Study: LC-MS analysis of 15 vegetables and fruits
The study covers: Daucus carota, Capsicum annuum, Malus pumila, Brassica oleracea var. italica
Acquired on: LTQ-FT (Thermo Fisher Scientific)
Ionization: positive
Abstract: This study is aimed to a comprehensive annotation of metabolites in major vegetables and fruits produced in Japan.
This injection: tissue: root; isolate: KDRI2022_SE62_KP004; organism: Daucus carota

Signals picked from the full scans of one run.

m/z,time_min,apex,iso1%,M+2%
1161.308,29.89,1.0e4,-,-
462.506,30.06,3.5e4,-,-
462.257,30.06,3.1e4,-,-
660.176,30.06,1.7e4,-,-
436.342,30.06,8.7e3,-,-
1097.301,30.16,2.2e4,-,-
344.181,30.16,1.3e4,-,-
344.146,30.16,1.1e4,-,-
451.119,30.16,5.9e3,-,-
328.160,30.25,6.5e4,-,-
564.141,30.25,1.3e4,-,-
486.071,30.25,9.6e3,-,-
736.461,30.25,9.0e3,-,-
1041.789,30.25,5.8e3,174,-
869.210,30.33,3.3e4,-,-
725.707,30.33,1.2e4,63,-
461.210,30.42,5.2e4,-,-
265.175,30.42,3.5e4,-,-
258.073,30.42,1.8e4,-,-
477.185,30.42,1.7e4,-,-
242.100,30.42,1.6e4,-,-
959.672,30.42,1.4e4,-,-
1095.279,30.49,2.5e4,-,-
508.112,30.49,2.4e4,-,-
391.284,30.49,1.5e4,-,-
480.170,30.49,1.4e4,-,-
287.221,30.49,1.1e4,-,-
673.647,30.49,5.6e3,-,-
221.092,30.58,3.2e3,-,-
1029.244,30.65,1.6e4,-,-
1341.326,30.65,1.4e4,-,-
323.182,30.73,7.6e4,-,-
935.238,30.81,2.4e4,-,-
919.252,30.81,9.6e3,-,-
1034.267,30.81,8.2e3,-,-
935.245,30.89,2.4e4,-,-
383.154,31.00,3.7e4,-,-
773.214,31.00,3.5e4,-,-
694.177,31.00,2.8e4,-,-
400.181,31.00,1.5e4,-,-
421.111,31.00,1.5e4,-,-
456.143,31.00,1.3e4,-,-
199.030,31.00,4.4e3,-,-
539.181,31.09,4.9e4,48,-
525.216,31.09,2.8e4,32,-
644.683,31.09,2.2e4,61,-
613.698,31.09,2.0e4,-,-
227.983,31.09,6.3e3,-,-
921.235,31.17,2.5e4,-,-
229.155,31.17,1.9e4,-,-
294.264,31.17,1.0e4,-,-
1124.110,31.17,9.3e3,-,-
747.088,31.25,1.9e4,-,-
529.118,31.25,1.5e4,-,-
1193.329,31.25,9.3e3,-,-
919.237,31.25,7.2e3,-,-
843.096,31.35,2.0e4,-,-
207.159,31.35,7.5e3,-,-
492.161,31.44,3.6e4,-,-
474.106,31.44,3.5e4,-,-
158.081,31.44,2.2e4,-,-
1321.343,31.44,2.0e4,65,-
931.246,31.44,1.3e4,-,-
203.139,31.44,1.0e4,-,-
884.243,31.54,2.9e4,-,-
353.134,31.54,2.6e4,-,-
472.138,31.63,3.6e4,-,-
254.102,31.63,8.7e3,-,-
325.210,31.63,7.4e3,-,-
199.988,31.63,5.3e3,-,-
458.159,31.73,3.9e4,-,-
1068.309,31.73,2.2e4,-,-
510.194,31.81,7.2e4,-,-
869.212,31.81,3.8e4,-,-
1045.278,31.88,3.5e4,-,-
204.086,31.88,1.1e4,-,-
744.410,31.98,6.2e4,-,-
962.243,31.98,5.9e4,-,-
743.877,31.98,5.0e4,-,-
744.573,31.98,4.9e4,-,-
769.667,31.98,4.4e4,96,-
846.066,31.98,3.8e4,-,-
676.590,31.98,3.8e4,-,-
744.680,31.98,3.8e4,-,-
744.786,31.98,3.7e4,-,-
611.600,31.98,3.6e4,-,-
741.990,31.98,3.1e4,-,-
744.893,31.98,3.1e4,-,-
745.425,31.98,3.0e4,-,-
742.467,31.98,2.7e4,-,-
675.322,31.98,1.9e4,-,-
747.851,31.98,1.6e4,-,-
743.555,32.02,7.6e4,-,-
744.465,32.02,6.7e4,-,-
148.645,32.02,6.6e4,-,-
743.609,32.02,6.5e4,-,-
967.415,32.02,6.4e4,-,-
744.520,32.02,6.1e4,-,-
742.731,32.02,6.0e4,-,-
743.663,32.02,6.0e4,-,-
742.785,32.02,6.0e4,-,-
743.933,32.02,6.0e4,-,-
743.719,32.02,5.8e4,-,-
287.055,32.02,5.6e4,-,-
743.825,32.02,5.5e4,-,-
743.771,32.02,5.4e4,-,-
841.115,32.02,5.3e4,-,-
676.599,32.02,5.1e4,-,-
847.064,32.02,4.9e4,-,-
742.519,32.02,4.5e4,-,-
744.627,32.02,4.5e4,-,-
742.572,32.02,4.4e4,-,-
615.792,32.02,4.3e4,-,-
742.625,32.02,4.2e4,-,-
744.842,32.02,4.0e4,-,-
744.947,32.02,3.7e4,-,-
742.412,32.02,3.2e4,-,-
750.991,32.02,3.2e4,-,-
1046.315,32.02,2.9e4,-,-
744.735,32.02,2.6e4,-,-
739.106,32.02,2.5e4,-,-
742.358,32.02,2.4e4,-,-
742.040,32.02,2.2e4,-,-
741.884,32.02,1.7e4,-,-
427.564,32.09,4.0e4,-,-
959.679,32.09,3.9e4,-,-
459.207,32.09,3.4e4,-,-
371.858,32.09,2.6e4,-,-
249.206,32.09,2.3e4,-,-
375.128,32.15,5.3e4,-,-
888.280,32.36,4.0e4,-,-
826.243,32.36,3.4e4,-,-
325.113,32.36,1.2e4,-,-
353.145,32.43,5.3e4,-,-
391.100,32.43,3.2e4,-,-
870.278,32.43,1.7e4,-,-
923.249,32.51,5.2e4,49,-
1159.274,32.60,3.4e4,64,-
1145.293,32.60,1.8e4,-,-
759.176,32.60,1.3e4,-,-
435.126,32.67,3.9e4,-,-
419.152,32.67,3.8e4,-,-
414.197,32.67,3.6e4,-,-
542.243,32.67,3.2e4,-,-
442.228,32.67,3.0e4,-,-
391.284,32.67,1.6e4,-,-
325.209,32.67,6.8e3,-,-
199.988,32.67,5.1e3,-,-
1487.403,32.74,2.0e4,-,-
379.159,32.74,1.5e4,-,-
195.088,32.74,7.4e3,-,-
788.700,32.81,2.6e4,-,-
367.149,32.81,2.1e4,-,-
610.134,32.81,1.7e4,-,-
1485.402,32.90,5.7e4,-,-
1095.334,32.90,5.1e4,-,-
524.158,32.90,4.5e4,74,-
503.644,32.90,2.5e4,-,-
353.134,32.90,1.8e4,-,-
937.260,32.90,1.7e4,-,-
531.171,32.90,1.6e4,-,-
373.113,32.90,1.6e4,-,-
713.197,32.90,1.5e4,-,-
770.149,32.90,1.1e4,-,-
611.597,32.90,7.5e3,-,-
453.139,32.98,3.7e4,-,-
910.758,32.98,2.6e4,-,-
889.262,32.98,1.8e4,-,-
1064.309,32.98,1.6e4,-,-
839.165,32.98,9.3e3,-,-
204.087,32.98,9.2e3,-,-
448.193,33.05,7.2e4,19,-
789.206,33.05,7.0e4,-,-
261.144,33.05,4.6e4,-,-
375.092,33.05,3.0e4,-,-
1029.249,33.05,1.9e4,45,-
920.269,33.05,9.6e3,-,-
755.193,33.05,8.5e3,-,-
166.086,33.05,8.1e3,-,-
749.196,33.05,6.6e3,-,-
511.202,33.13,5.1e4,-,-
919.249,33.13,2.3e4,-,-
671.962,33.13,1.7e4,-,-
542.244,33.22,3.5e4,-,-
1051.291,33.22,2.7e4,-,-
726.223,33.22,2.1e4,-,-
451.124,33.32,4.1e4,-,-
332.124,33.32,3.3e4,-,-
1099.312,33.32,2.7e4,-,-
343.103,33.32,1.2e4,-,-
935.249,33.40,7.0e4,-,-
345.117,33.40,3.8e4,-,-
324.207,33.40,3.1e4,-,-
410.091,33.40,3.0e4,-,-
843.094,33.54,7.6e4,-,-
580.934,33.54,4.6e4,-,-
580.900,33.54,4.3e4,-,-
116.233,33.54,3.2e4,-,-
750.980,33.54,3.0e4,-,-
580.870,33.54,2.8e4,-,-
580.837,33.54,1.9e4,-,-
207.158,33.54,1.3e4,-,-
581.308,33.61,7.0e4,-,-
1341.360,33.61,5.4e4,-,-
563.832,33.61,2.5e4,-,-
287.221,33.61,1.5e4,-,-
145.050,33.61,1.4e4,-,-
198.185,33.68,1.7e4,-,-
919.249,33.89,5.2e4,-,-
610.565,34.03,4.9e4,-,-
841.119,34.10,6.2e4,-,-
562.950,34.10,5.7e4,-,-
751.769,34.10,5.1e4,-,-
839.153,34.10,5.0e4,-,-
847.054,34.10,4.4e4,-,-
676.594,34.10,3.5e4,-,-
675.326,34.10,3.4e4,-,-
709.244,34.17,7.9e4,-,-
723.258,34.17,7.7e4,-,-
1271.336,34.32,6.6e4,-,-
651.226,34.44,3.0e4,-,-
1093.265,34.49,5.1e4,-,-
627.157,34.49,4.3e4,-,-
462.011,34.49,3.0e4,-,-
181.049,34.49,2.4e4,-,-
265.143,34.49,2.2e4,-,-
733.123,34.55,5.4e4,35,-
412.123,34.55,2.8e4,-,-
771.078,34.55,2.8e4,-,-
755.105,34.55,2.7e4,-,-
389.048,34.55,1.7e4,-,-
1051.297,34.62,7.4e4,-,-
1060.290,34.62,5.0e4,50,-
524.668,34.62,4.7e4,50,-
492.207,34.62,4.1e4,-,-
305.101,34.62,3.4e4,-,-
405.022,34.62,2.6e4,-,-
484.180,34.62,2.1e4,-,-
428.120,34.62,1.8e4,-,-
907.241,34.62,9.8e3,-,-
467.154,34.70,4.2e4,-,-
420.150,34.70,4.1e4,-,-
579.181,34.70,3.5e4,-,-
537.144,34.70,2.7e4,-,-
745.201,34.70,2.5e4,-,-
281.113,34.70,1.1e4,-,-
613.175,34.76,2.5e4,-,-
391.283,34.76,1.6e4,-,-
254.102,34.76,1.2e4,-,-
597.145,34.83,7.9e4,23,-
949.535,34.83,7.7e4,64,-
981.251,34.83,5.2e4,-,-
948.751,34.83,5.1e4,-,-
889.241,34.83,4.3e4,-,-
949.833,34.83,3.9e4,-,-
948.664,34.83,3.0e4,-,-
249.206,34.83,2.1e4,-,-
413.048,34.88,2.4e4,-,-
397.074,34.88,2.2e4,-,-
287.224,34.88,1.3e4,-,-
849.695,34.88,1.2e4,-,-
599.161,34.95,6.6e4,33,-
325.092,34.95,5.4e4,-,-
204.086,34.95,1.0e4,-,-
343.103,35.00,5.9e4,-,-
1272.335,35.00,3.0e4,-,-
145.049,35.00,8.8e3,-,-
916.270,35.26,7.9e4,-,-
917.568,35.26,7.0e4,171,-
888.578,35.67,5.4e4,-,-
1069.288,35.81,4.9e4,-,-
1101.309,35.81,4.6e4,-,-
195.065,35.89,6.1e4,-,-
359.134,35.97,4.5e4,-,-
617.169,36.04,6.0e4,-,-
743.203,36.04,3.9e4,41,-
399.165,36.04,2.5e4,-,-
1081.300,36.04,1.8e4,-,-
391.285,36.04,1.5e4,-,-
434.199,36.04,1.4e4,-,-
329.086,36.11,5.7e4,-,-
376.160,36.11,4.0e4,-,-
536.197,36.11,3.8e4,-,-
325.092,36.11,3.1e4,-,-
339.107,36.11,1.8e4,-,-
357.119,36.11,1.8e4,-,-
638.227,36.18,3.4e4,-,-
289.071,36.26,2.7e4,-,-
433.207,36.33,3.6e4,-,-
289.092,36.33,3.5e4,-,-
451.122,36.33,3.3e4,-,-
486.045,36.33,2.9e4,-,-
521.235,36.39,5.5e4,-,-
487.052,36.39,5.4e4,-,-
967.414,36.39,3.8e4,-,-
457.097,36.39,3.3e4,-,-
611.949,36.39,2.6e4,-,-
612.644,36.45,7.1e4,-,-
610.565,36.45,4.1e4,-,-
841.128,36.45,3.4e4,-,-
676.601,36.45,2.6e4,-,-
673.634,36.45,2.5e4,-,-
614.038,36.45,1.6e4,-,-
433.307,36.45,1.5e4,-,-
847.064,36.51,2.8e4,-,-
603.154,36.57,3.0e4,-,-
919.043,36.73,9.7e3,-,-
744.202,36.81,1.3e4,-,-
374.075,36.88,2.0e4,-,-
327.108,36.88,1.9e4,-,-
733.150,36.88,1.6e4,-,-
298.074,36.95,4.6e4,-,-
1081.314,36.95,2.8e4,-,-
1083.301,36.95,2.7e4,-,-
309.097,36.95,1.6e4,-,-
495.046,36.95,1.5e4,-,-
454.018,36.95,1.4e4,-,-
763.117,37.03,3.1e4,-,-
762.109,37.03,2.4e4,-,-
496.055,37.03,2.3e4,-,-
676.593,37.03,1.3e4,-,-
357.130,37.09,2.3e4,-,-
632.181,37.09,1.9e4,-,-
294.263,37.09,8.5e3,-,-
651.213,37.14,1.5e4,-,-
551.124,37.24,6.0e4,-,-
754.164,37.24,2.7e4,-,-
676.600,37.30,2.4e4,-,-
672.793,37.30,1.9e4,-,-
355.233,37.30,1.8e4,-,-
612.645,37.36,7.8e4,-,-
962.246,37.36,7.4e4,-,-
615.790,37.36,6.0e4,-,-
1061.279,37.36,5.7e4,-,-
355.020,37.36,3.4e4,-,-
355.185,37.36,3.4e4,-,-
324.207,37.36,3.2e4,-,-
558.612,37.36,2.9e4,-,-
354.996,37.36,2.5e4,-,-
354.972,37.36,2.2e4,-,-
354.887,37.36,1.6e4,-,-
355.246,37.36,1.1e4,-,-
377.084,37.44,4.5e4,-,-
533.124,37.44,2.7e4,-,-
559.610,37.52,7.2e4,-,-
905.216,37.52,6.2e4,84,-
1088.258,37.52,5.7e4,-,-
416.154,37.52,4.0e4,-,-
551.625,37.52,2.8e4,-,-
355.209,37.52,2.5e4,-,-
560.321,37.52,2.1e4,-,-
354.947,37.52,1.6e4,-,-
354.874,37.52,1.2e4,-,-
757.198,37.60,7.2e4,-,-
753.164,37.60,6.9e4,-,-
614.041,37.60,1.3e4,-,-
402.576,37.66,4.4e4,-,-
638.191,37.72,5.7e4,-,-
431.118,37.72,2.7e4,-,-
698.251,37.78,3.0e4,-,-
546.145,37.78,2.8e4,-,-
891.248,37.78,1.8e4,-,-
750.985,37.78,9.4e3,-,-
432.128,37.86,1.8e4,-,-
903.246,37.86,1.3e4,-,-
327.122,37.93,3.2e4,-,-
484.180,37.93,3.1e4,-,-
305.101,37.93,2.6e4,-,-
964.825,37.93,2.1e4,-,-
653.111,37.93,1.6e4,-,-
917.237,37.93,7.1e3,-,-
248.113,38.00,4.3e4,-,-
468.236,38.00,3.4e4,-,-
344.134,38.00,2.4e4,-,-
553.156,38.07,2.5e4,-,-
195.065,38.07,9.4e3,-,-
506.187,38.13,5.0e4,-,-
341.138,38.13,2.9e4,-,-
561.193,38.13,2.7e4,-,-
359.148,38.13,1.0e4,-,-
284.095,38.19,5.9e4,-,-
408.223,38.19,1.8e4,-,-
380.191,38.27,7.0e4,19,-
369.117,38.27,3.5e4,-,-
503.190,38.27,3.3e4,-,-
401.120,38.27,2.7e4,-,-
385.146,38.27,2.5e4,-,-
406.207,38.27,1.9e4,-,-
465.138,38.27,1.5e4,-,-
321.096,38.27,1.2e4,-,-
1082.292,38.27,7.2e3,-,-
820.262,38.33,1.5e4,-,-
918.745,38.33,1.1e4,-,-
1113.308,38.41,7.3e4,54,-
416.210,38.41,1.4e4,-,-
918.260,38.41,9.9e3,-,-
488.169,38.46,6.3e4,-,-
698.252,38.46,2.3e4,-,-
351.127,38.46,1.4e4,-,-
967.424,38.46,1.1e4,-,-
